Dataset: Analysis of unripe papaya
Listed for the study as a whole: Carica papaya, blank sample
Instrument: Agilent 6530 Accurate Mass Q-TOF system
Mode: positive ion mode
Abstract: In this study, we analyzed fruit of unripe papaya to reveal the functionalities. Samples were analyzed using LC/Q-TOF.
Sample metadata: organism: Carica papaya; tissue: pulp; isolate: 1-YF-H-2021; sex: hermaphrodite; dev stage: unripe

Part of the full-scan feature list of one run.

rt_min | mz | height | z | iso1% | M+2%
35.19 | 130.049 | 1.6e3 | - | - | -
35.19 | 405.295 | 1.5e3 | - | - | -
35.21 | 427.375 | 1.6e3 | - | - | -
35.22 | 452.327 | 1.5e3 | - | - | -
35.26 | 59.060 | 3.3e3 | - | - | -
35.26 | 101.071 | 2.0e3 | - | - | -
35.26 | 438.374 | 1.6e3 | - | - | -
35.27 | 296.127 | 2.6e3 | - | - | -
35.27 | 458.291 | 1.9e3 | 1 | 28 | -
35.27 | 233.115 | 1.5e3 | - | - | -
35.27 | 471.325 | 1.4e3 | - | - | -
35.28 | 369.424 | 2.9e3 | - | - | -
35.28 | 443.287 | 2.0e3 | - | - | -
35.28 | 394.349 | 1.7e3 | - | - | -
35.29 | 442.273 | 2.6e3 | - | - | -
35.29 | 155.152 | 1.4e3 | - | - | -
35.31 | 427.371 | 1.5e3 | - | - | -
35.31 | 760.217 | 1.4e3 | 1 | 46 | -
35.34 | 427.371 | 1.5e3 | - | - | -
35.34 | 312.359 | 1.6e3 | - | - | -
35.35 | 544.455 | 1.6e3 | - | - | -
35.36 | 405.285 | 1.4e3 | - | - | -
35.36 | 230.247 | 1.4e3 | - | - | -
35.36 | 610.181 | 4.1e3 | - | - | -
35.36 | 403.232 | 1.6e3 | - | - | -
35.37 | 226.181 | 1.4e3 | - | - | -
35.37 | 291.194 | 1.3e3 | - | - | -
35.37 | 228.195 | 2.9e3 | - | - | -
35.37 | 350.325 | 1.7e3 | 1 | 25 | -
35.37 | 441.307 | 1.5e3 | - | - | -
35.38 | 405.293 | 1.6e3 | - | - | -
35.38 | 130.050 | 2.0e3 | - | - | -
35.38 | 352.313 | 1.4e3 | - | - | -
35.39 | 546.484 | 2.0e3 | 1 | 44 | -
35.39 | 130.051 | 1.7e3 | - | - | -
35.39 | 419.473 | 1.7e3 | - | - | -
35.40 | 932.626 | 3.3e3 | - | - | -
35.40 | 452.321 | 1.9e3 | - | - | -
35.40 | 774.568 | 1.3e3 | - | - | -
35.41 | 121.051 | 3.8e3 | - | - | -
35.42 | 205.087 | 1.3e3 | - | - | -
35.43 | 341.398 | 1.7e3 | - | - | -
35.44 | 477.365 | 2.0e3 | - | - | -
35.44 | 117.092 | 1.3e3 | - | - | -
35.46 | 449.336 | 1.3e3 | - | - | -
35.46 | 783.575 | 3.3e3 | - | - | -
35.46 | 228.195 | 2.9e3 | - | - | -
35.46 | 427.370 | 2.3e3 | - | - | -
35.46 | 398.390 | 1.6e3 | - | - | -
35.47 | 261.110 | 1.5e3 | - | - | -
35.48 | 937.584 | 2.2e3 | - | - | -
35.48 | 268.263 | 1.3e3 | - | - | -
35.48 | 450.358 | 2.1e3 | 1 | 34 | -
35.48 | 933.630 | 2.0e3 | - | - | -
35.49 | 427.376 | 2.0e3 | - | - | -
35.49 | 321.205 | 3.7e3 | - | - | -
35.49 | 312.365 | 1.9e3 | - | - | -
35.50 | 456.295 | 2.0e3 | - | - | -
35.50 | 370.429 | 1.3e3 | - | - | -
35.52 | 717.526 | 2.6e3 | - | - | -
35.52 | 441.311 | 1.5e3 | - | - | -
35.53 | 311.162 | 3.9e3 | - | - | -
35.53 | 544.450 | 1.3e3 | - | - | -
35.54 | 450.354 | 1.9e3 | - | - | -
35.54 | 612.178 | 1.6e3 | - | - | -
35.54 | 115.082 | 1.4e3 | - | - | -
35.55 | 759.219 | 1.8e3 | - | - | -
35.55 | 226.179 | 1.6e3 | - | - | -
35.55 | 405.298 | 1.3e3 | - | - | -
35.55 | 456.286 | 2.2e3 | - | - | -
35.55 | 205.085 | 1.3e3 | - | - | -
35.57 | 346.977 | 1.5e3 | - | - | -
35.58 | 312.360 | 1.8e3 | - | - | -
35.59 | 180.075 | 1.6e3 | - | - | -
35.60 | 441.302 | 1.6e3 | - | - | -
35.62 | 441.300 | 1.9e3 | - | - | -
35.63 | 172.095 | 1.9e3 | - | - | -
35.63 | 403.232 | 1.8e3 | - | - | -
35.63 | 422.318 | 1.4e3 | - | - | -
35.66 | 127.147 | 2.0e3 | - | - | -
35.66 | 686.566 | 1.3e3 | - | - | -
35.67 | 727.599 | 2.1e3 | 1 | 59 | 22
35.67 | 452.324 | 1.4e3 | - | - | -
35.70 | 265.251 | 4.0e3 | - | - | -
35.70 | 331.282 | 2.9e3 | - | - | -
35.71 | 171.149 | 1.5e3 | - | - | -
35.71 | 133.064 | 1.4e3 | - | - | -
35.72 | 565.553 | 2.2e3 | - | - | -
35.73 | 247.240 | 1.4e3 | - | - | -
35.74 | 959.644 | 2.9e3 | 1 | 42 | -
35.74 | 979.569 | 1.3e3 | - | - | -
35.75 | 427.365 | 1.4e3 | - | - | -
35.77 | 163.133 | 1.9e3 | - | - | -
35.77 | 312.359 | 1.6e3 | - | - | -
35.78 | 759.212 | 1.4e3 | - | - | -
35.78 | 230.246 | 1.3e3 | - | - | -
35.79 | 403.230 | 1.7e3 | - | - | -
35.79 | 669.616 | 1.3e3 | - | - | -
35.80 | 441.306 | 1.6e3 | - | - | -
35.81 | 450.354 | 1.4e3 | - | - | -
35.81 | 452.324 | 1.5e3 | - | - | -
35.83 | 544.452 | 1.3e3 | 1 | 46 | -
35.83 | 668.616 | 2.6e3 | - | - | -
35.83 | 172.095 | 2.4e3 | - | - | -
35.84 | 328.256 | 1.9e3 | - | - | -
35.84 | 226.179 | 1.5e3 | - | - | -
35.84 | 427.309 | 1.3e3 | - | - | -
35.85 | 628.376 | 1.7e3 | - | - | -
35.85 | 529.414 | 1.5e3 | 1 | 42 | -
35.85 | 963.597 | 2.5e3 | 1 | 50 | -
35.85 | 392.287 | 2.3e3 | - | - | -
35.85 | 338.265 | 1.6e3 | - | - | -
35.85 | 516.421 | 1.5e3 | 1 | 41 | -
35.85 | 444.387 | 1.3e3 | - | - | -
35.85 | 244.190 | 1.3e3 | - | - | -
35.86 | 429.372 | 1.7e3 | - | - | -
35.87 | 278.212 | 2.6e3 | - | - | -
35.87 | 338.271 | 1.7e3 | - | - | -
35.87 | 226.182 | 1.6e3 | - | - | -
35.87 | 441.316 | 1.4e3 | - | - | -
35.87 | 444.393 | 1.4e3 | - | - | -
35.87 | 471.352 | 1.3e3 | - | - | -
35.88 | 785.585 | 2.8e3 | 1 | 34 | -
35.88 | 452.321 | 1.5e3 | - | - | -
35.88 | 761.582 | 1.3e3 | - | - | -
35.88 | 473.103 | 2.9e3 | - | - | -
35.88 | 529.419 | 1.9e3 | - | - | -
35.88 | 358.981 | 3.8e3 | - | - | -
35.88 | 360.976 | 2.8e3 | - | - | -
35.88 | 663.455 | 1.6e3 | 1 | 67 | -
35.88 | 429.366 | 1.4e3 | - | - | -
35.88 | 658.517 | 1.3e3 | - | - | -
35.89 | 477.365 | 2.0e3 | - | - | -
35.90 | 759.570 | 2.8e3 | - | - | -
35.90 | 427.372 | 2.2e3 | 1 | 40 | -
35.90 | 522.595 | 1.6e3 | 1 | 41 | -
35.90 | 130.052 | 1.9e3 | - | - | -
35.90 | 312.364 | 1.8e3 | - | - | -
35.93 | 427.370 | 2.4e3 | - | - | -
35.93 | 282.413 | 1.6e3 | - | - | -
35.93 | 172.128 | 1.5e3 | - | - | -
35.93 | 230.245 | 1.5e3 | - | - | -
35.94 | 658.524 | 1.6e3 | - | - | -
35.94 | 328.260 | 1.6e3 | - | - | -
35.94 | 405.300 | 1.3e3 | - | - | -
35.95 | 759.229 | 1.6e3 | - | - | -
35.95 | 403.239 | 1.6e3 | - | - | -
35.95 | 317.267 | 1.7e3 | - | - | -
35.96 | 244.188 | 1.3e3 | - | - | -
35.97 | 403.232 | 1.7e3 | - | - | -
35.97 | 758.222 | 2.4e3 | - | - | -
35.98 | 399.235 | 2.5e3 | - | - | -
35.98 | 427.364 | 2.2e3 | - | - | -
35.98 | 186.147 | 1.5e3 | - | - | -
35.98 | 103.955 | 1.3e3 | - | - | -
36.00 | 172.096 | 2.1e3 | - | - | -
36.00 | 275.163 | 2.1e3 | - | - | -
36.00 | 600.451 | 1.3e3 | - | - | -
36.00 | 341.394 | 1.3e3 | - | - | -
36.00 | 172.131 | 2.0e3 | - | - | -
36.00 | 496.420 | 1.6e3 | - | - | -
36.00 | 284.283 | 1.4e3 | - | - | -
36.00 | 279.158 | 3.5e3 | 1 | 17 | -
36.00 | 317.269 | 1.5e3 | - | - | -
36.01 | 405.295 | 1.5e3 | - | - | -
36.02 | 340.391 | 4.0e3 | - | - | -
36.03 | 502.407 | 4.1e3 | - | - | -
36.03 | 452.320 | 1.7e3 | - | - | -
36.03 | 785.581 | 1.6e3 | - | - | -
36.04 | 271.283 | 1.6e3 | - | - | -
36.04 | 452.386 | 1.8e3 | - | - | -
36.07 | 452.378 | 2.4e3 | - | - | -
36.07 | 275.162 | 2.2e3 | - | - | -
36.08 | 493.350 | 2.2e3 | - | - | -
36.08 | 172.129 | 1.8e3 | - | - | -
36.08 | 226.179 | 1.6e3 | - | - | -
36.08 | 452.387 | 2.9e3 | - | - | -
36.08 | 672.520 | 1.4e3 | - | - | -
36.09 | 509.322 | 2.3e3 | 1 | 32 | -
36.09 | 450.354 | 1.9e3 | - | - | -
36.09 | 672.525 | 1.9e3 | - | - | -
36.09 | 529.415 | 1.6e3 | - | - | -
36.09 | 328.256 | 1.5e3 | - | - | -
36.09 | 115.084 | 1.4e3 | - | - | -
36.10 | 477.364 | 2.1e3 | - | - | -
36.10 | 427.370 | 2.1e3 | 1 | 42 | -
36.10 | 441.306 | 1.9e3 | - | - | -
36.10 | 312.363 | 1.3e3 | - | - | -
36.10 | 354.336 | 2.1e3 | - | - | -
36.10 | 503.410 | 1.6e3 | - | - | -
36.11 | 271.280 | 1.7e3 | - | - | -
36.13 | 355.334 | 1.3e3 | - | - | -
36.13 | 312.360 | 1.6e3 | - | - | -
36.14 | 368.569 | 2.6e3 | - | - | -
36.14 | 441.303 | 1.9e3 | - | - | -
36.15 | 422.324 | 1.3e3 | - | - | -
36.19 | 354.334 | 3.5e3 | 1 | 30 | -
36.19 | 408.365 | 2.8e3 | 1 | 33 | -
36.19 | 516.420 | 1.6e3 | - | - | -
36.19 | 312.358 | 1.3e3 | - | - | -
36.19 | 449.330 | 1.3e3 | - | - | -
36.19 | 457.274 | 1.5e3 | - | - | -
36.20 | 628.495 | 1.9e3 | - | - | -
36.20 | 336.319 | 1.6e3 | - | - | -
36.20 | 172.099 | 2.1e3 | - | - | -
36.20 | 412.385 | 1.3e3 | - | - | -
36.20 | 452.319 | 1.6e3 | - | - | -
36.21 | 493.352 | 1.8e3 | - | - | -
36.23 | 368.573 | 1.9e3 | - | - | -
36.23 | 312.360 | 1.9e3 | - | - | -
36.23 | 308.290 | 1.4e3 | - | - | -
36.23 | 629.484 | 1.3e3 | - | - | -
36.24 | 752.564 | 1.4e3 | - | - | -
36.24 | 452.385 | 3.0e3 | - | - | -
36.24 | 364.339 | 2.7e3 | - | - | -
36.24 | 172.096 | 2.0e3 | - | - | -
36.24 | 392.288 | 1.7e3 | - | - | -
36.24 | 717.532 | 1.4e3 | - | - | -
36.24 | 958.637 | 1.4e3 | - | - | -
36.25 | 477.365 | 1.7e3 | - | - | -
36.25 | 427.371 | 2.5e3 | - | - | -
36.25 | 275.165 | 1.3e3 | - | - | -
36.27 | 163.130 | 3.0e3 | - | - | -
36.27 | 172.100 | 2.2e3 | - | - | -
36.27 | 663.453 | 1.7e3 | - | - | -
36.27 | 144.981 | 1.4e3 | - | - | -
36.27 | 230.244 | 1.3e3 | - | - | -
36.28 | 427.307 | 1.4e3 | - | - | -
36.30 | 452.375 | 2.3e3 | - | - | -
36.30 | 449.329 | 1.5e3 | - | - | -
36.30 | 244.189 | 1.4e3 | - | - | -
36.31 | 493.358 | 1.3e3 | - | - | -
36.32 | 584.472 | 1.9e3 | - | - | -
36.32 | 389.265 | 1.4e3 | - | - | -
36.34 | 658.520 | 3.9e3 | - | - | -
36.34 | 452.319 | 1.7e3 | - | - | -
36.34 | 107.070 | 1.5e3 | - | - | -
36.34 | 115.083 | 1.3e3 | - | - | -
36.35 | 193.144 | 1.5e3 | - | - | -
36.35 | 172.098 | 2.0e3 | - | - | -
36.37 | 452.381 | 1.7e3 | - | - | -
36.37 | 628.373 | 1.4e3 | - | - | -
36.37 | 490.396 | 1.4e3 | - | - | -
36.37 | 638.604 | 3.0e3 | 1 | 52 | -
36.38 | 419.470 | 1.8e3 | - | - | -
36.39 | 659.521 | 1.8e3 | - | - | -
36.42 | 540.444 | 2.4e3 | - | - | -
36.44 | 244.191 | 1.3e3 | - | - | -
36.44 | 556.172 | 2.3e3 | - | - | -
36.44 | 399.234 | 2.0e3 | - | - | -
36.45 | 555.172 | 3.4e3 | - | - | -
36.45 | 717.524 | 1.6e3 | - | - | -
36.45 | 712.602 | 1.4e3 | - | - | -
36.45 | 270.280 | 1.9e3 | - | - | -
36.46 | 373.097 | 1.4e3 | - | - | -
36.46 | 427.309 | 1.3e3 | - | - | -
36.46 | 155.150 | 1.3e3 | - | - | -
36.46 | 270.276 | 2.2e3 | - | - | -
36.47 | 698.585 | 1.5e3 | - | - | -
36.48 | 783.575 | 1.5e3 | - | - | -
36.49 | 230.245 | 1.4e3 | - | - | -
36.49 | 172.096 | 2.3e3 | - | - | -
36.49 | 392.286 | 2.2e3 | - | - | -
36.49 | 254.210 | 1.3e3 | - | - | -
36.50 | 254.207 | 1.6e3 | - | - | -
36.50 | 496.417 | 3.0e3 | - | - | -
36.50 | 450.350 | 1.5e3 | - | - | -
36.51 | 172.098 | 2.0e3 | - | - | -
36.51 | 497.415 | 1.3e3 | - | - | -
36.52 | 205.087 | 1.3e3 | - | - | -
36.52 | 717.530 | 1.3e3 | - | - | -
36.54 | 208.166 | 1.9e3 | - | - | -
36.56 | 403.231 | 1.3e3 | - | - | -
36.58 | 279.156 | 2.5e3 | - | - | -
36.58 | 172.096 | 1.9e3 | - | - | -
36.59 | 449.331 | 1.4e3 | - | - | -
36.60 | 408.305 | 2.8e3 | - | - | -
36.60 | 368.314 | 2.3e3 | - | - | -
36.60 | 224.166 | 2.0e3 | - | - | -
36.60 | 421.317 | 1.9e3 | - | - | -
36.60 | 440.356 | 1.4e3 | - | - | -
36.60 | 245.192 | 1.9e3 | - | - | -
36.61 | 173.130 | 2.6e3 | - | - | -
36.61 | 424.280 | 2.6e3 | 1 | 37 | -
36.61 | 430.362 | 2.2e3 | - | - | -
36.61 | 191.142 | 3.5e3 | - | - | -
36.61 | 193.150 | 1.6e3 | - | - | -
36.61 | 199.184 | 1.3e3 | - | - | -
36.62 | 163.135 | 2.8e3 | - | - | -
36.62 | 486.388 | 2.5e3 | - | - | -
36.62 | 229.198 | 3.7e3 | - | - | -
36.62 | 418.368 | 3.0e3 | - | - | -
36.62 | 59.060 | 2.8e3 | - | - | -
36.62 | 431.378 | 2.5e3 | - | - | -
36.63 | 214.178 | 3.0e3 | - | - | -
36.63 | 230.245 | 1.3e3 | - | - | -
36.63 | 101.071 | 1.3e3 | - | - | -
36.64 | 245.194 | 2.0e3 | - | - | -
36.64 | 377.228 | 2.0e3 | 1 | 30 | -
36.64 | 242.175 | 1.9e3 | - | - | -
36.65 | 627.498 | 1.3e3 | - | - | -
36.65 | 409.365 | 1.5e3 | - | - | -
36.66 | 427.310 | 1.4e3 | - | - | -
36.66 | 245.192 | 1.3e3 | - | - | -
36.67 | 784.581 | 1.6e3 | - | - | -
36.68 | 291.194 | 1.4e3 | - | - | -
36.68 | 925.265 | 1.4e3 | - | - | -
36.69 | 427.364 | 2.2e3 | - | - | -
36.69 | 842.664 | 1.5e3 | - | - | -
36.69 | 163.132 | 3.1e3 | - | - | -
36.69 | 282.221 | 2.0e3 | - | - | -
36.70 | 453.384 | 1.6e3 | - | - | -
36.70 | 616.464 | 1.3e3 | - | - | -
36.70 | 347.312 | 2.0e3 | - | - | -
36.73 | 433.328 | 1.3e3 | - | - | -
36.73 | 230.244 | 1.3e3 | - | - | -
36.74 | 434.190 | 1.8e3 | 1 | 35 | -
36.74 | 227.183 | 1.6e3 | - | - | -
36.74 | 193.145 | 1.4e3 | - | - | -
36.75 | 172.096 | 2.1e3 | - | - | -
36.76 | 405.299 | 1.3e3 | - | - | -
36.76 | 780.553 | 2.1e3 | 1 | 61 | -
36.76 | 303.284 | 1.5e3 | - | - | -
36.77 | 926.263 | 1.3e3 | - | - | -
36.77 | 320.312 | 1.3e3 | - | - | -
36.78 | 924.264 | 1.7e3 | - | - | -
36.78 | 761.217 | 1.5e3 | 1 | 51 | -
36.78 | 664.464 | 1.3e3 | - | - | -
36.80 | 279.158 | 2.9e3 | - | - | -
36.80 | 626.496 | 2.7e3 | - | - | -
36.80 | 466.387 | 1.4e3 | - | - | -
36.80 | 130.052 | 1.3e3 | - | - | -
36.81 | 172.099 | 2.3e3 | - | - | -
36.81 | 254.210 | 1.5e3 | - | - | -
36.81 | 450.351 | 1.3e3 | - | - | -
36.82 | 417.350 | 3.0e3 | - | - | -
36.82 | 440.356 | 1.6e3 | - | - | -
36.82 | 436.346 | 1.4e3 | - | - | -
36.82 | 256.225 | 1.6e3 | - | - | -
36.82 | 272.221 | 1.4e3 | - | - | -
36.82 | 370.428 | 1.3e3 | - | - | -
36.83 | 449.331 | 1.3e3 | - | - | -
36.84 | 346.292 | 2.1e3 | - | - | -
36.84 | 493.390 | 1.7e3 | - | - | -
36.84 | 466.386 | 1.6e3 | 1 | 41 | -
36.84 | 427.311 | 1.3e3 | - | - | -
36.84 | 433.329 | 1.5e3 | - | - | -
36.84 | 405.299 | 1.3e3 | - | - | -
36.84 | 450.360 | 1.3e3 | - | - | -
36.85 | 712.606 | 1.3e3 | - | - | -
36.89 | 130.050 | 1.4e3 | - | - | -
36.89 | 656.533 | 1.3e3 | - | - | -
36.91 | 191.144 | 1.8e3 | - | - | -
36.91 | 312.360 | 1.7e3 | - | - | -
36.92 | 214.178 | 2.2e3 | - | - | -
36.92 | 399.233 | 1.6e3 | - | - | -
36.93 | 431.378 | 2.3e3 | - | - | -
36.93 | 172.096 | 1.6e3 | - | - | -
36.93 | 424.280 | 2.8e3 | - | - | -
36.93 | 408.307 | 2.2e3 | - | - | -
36.93 | 173.131 | 1.6e3 | - | - | -
36.93 | 340.319 | 1.3e3 | - | - | -
36.93 | 771.641 | 3.3e3 | 1 | 57 | 19
36.93 | 486.389 | 2.2e3 | 1 | 41 | -
36.93 | 430.363 | 2.0e3 | - | - | -
36.93 | 780.565 | 1.6e3 | 1 | 76 | -
36.93 | 181.157 | 1.5e3 | - | - | -
36.94 | 242.173 | 1.5e3 | - | - | -
36.94 | 211.168 | 1.5e3 | - | - | -
36.94 | 296.295 | 1.5e3 | - | - | -
36.94 | 175.146 | 1.9e3 | - | - | -
36.94 | 101.071 | 1.4e3 | - | - | -
36.95 | 191.142 | 2.2e3 | - | - | -
36.95 | 193.153 | 2.0e3 | 1 | 23 | -
36.95 | 368.313 | 1.7e3 | - | - | -
36.96 | 762.581 | 1.6e3 | - | - | -
36.96 | 716.529 | 1.4e3 | - | - | -
36.96 | 211.170 | 1.3e3 | - | - | -
36.97 | 155.151 | 1.3e3 | - | - | -
36.98 | 396.454 | 3.9e3 | 1 | 36 | -
36.99 | 486.395 | 1.5e3 | - | - | -
37.00 | 780.555 | 1.9e3 | - | - | -
37.00 | 312.358 | 1.5e3 | - | - | -
37.01 | 115.085 | 1.8e3 | - | - | -
37.04 | 172.098 | 2.4e3 | - | - | -
37.04 | 435.342 | 1.5e3 | - | - | -
37.04 | 399.232 | 1.4e3 | - | - | -
37.04 | 193.148 | 1.3e3 | - | - | -
37.05 | 399.236 | 1.6e3 | - | - | -
37.05 | 663.450 | 1.5e3 | - | - | -
37.05 | 656.544 | 1.5e3 | - | - | -
37.06 | 544.392 | 1.3e3 | - | - | -
37.07 | 664.471 | 1.3e3 | - | - | -
37.07 | 698.584 | 1.9e3 | - | - | -
37.07 | 115.084 | 1.6e3 | - | - | -
37.07 | 516.421 | 1.5e3 | 1 | 29 | -
37.08 | 684.564 | 1.3e3 | 1 | 52 | -
37.08 | 291.194 | 1.8e3 | - | - | -
37.08 | 275.162 | 1.4e3 | - | - | -
37.09 | 440.357 | 1.4e3 | - | - | -
